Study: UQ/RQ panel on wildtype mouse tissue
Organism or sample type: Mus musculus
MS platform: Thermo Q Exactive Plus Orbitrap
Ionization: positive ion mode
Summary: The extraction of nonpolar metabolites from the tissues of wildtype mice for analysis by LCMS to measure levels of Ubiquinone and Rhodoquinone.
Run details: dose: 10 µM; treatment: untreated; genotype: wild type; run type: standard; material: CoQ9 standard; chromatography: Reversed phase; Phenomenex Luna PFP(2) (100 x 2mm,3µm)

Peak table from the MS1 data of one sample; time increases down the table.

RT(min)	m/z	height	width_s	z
0.89	644.5	1.1e4	11	-
0.89	642.5	7.0e3	2	-
0.89	906.6	1.3e4	40	-
0.89	603.5	8.5e3	1	-
0.90	909.5	8.3e3	8	-
0.90	761.6	1.2e4	8	-
0.90	600.5	1.2e4	4	-
0.91	787.6	9.9e3	4	-
0.91	729.4	8.3e3	3	-
0.91	898.6	7.8e3	3	-
0.92	634.5	1.1e4	20	-
0.93	603.5	9.0e3	2	-
0.93	760.6	2.2e4	1	-
0.93	680.5	1.5e4	6	-
0.93	669.4	8.1e3	3	-
0.94	854.6	1.2e4	4	-
0.94	760.6	2.2e4	3	-
0.95	684.2	1.3e4	1	-
0.95	789.6	9.1e3	5	-
0.96	810.6	2.0e4	4	1
0.96	656.5	1.0e4	2	1
0.96	625.4	9.6e3	3	-
0.96	641.4	1.3e4	3	-
0.96	776.6	7.4e3	2	1
0.98	766.5	2.7e4	4	1
0.98	658.5	7.8e3	4	-
0.99	732.6	1.3e4	4	-
0.99	603.5	7.3e3	3	-
1.00	787.6	1.0e4	2	-
1.01	628.5	2.2e4	6	-
1.01	814.6	8.1e3	7	-
1.01	774.5	7.3e3	2	-
1.02	905.6	1.9e4	46	-
1.02	688.5	1.5e4	4	1
1.02	714.5	9.2e3	3	-
1.03	603.5	7.0e3	1	-
1.03	680.5	1.5e4	2	-
1.04	909.5	8.3e3	7	-
1.04	628.5	2.0e4	2	-
1.04	742.5	1.4e4	2	-
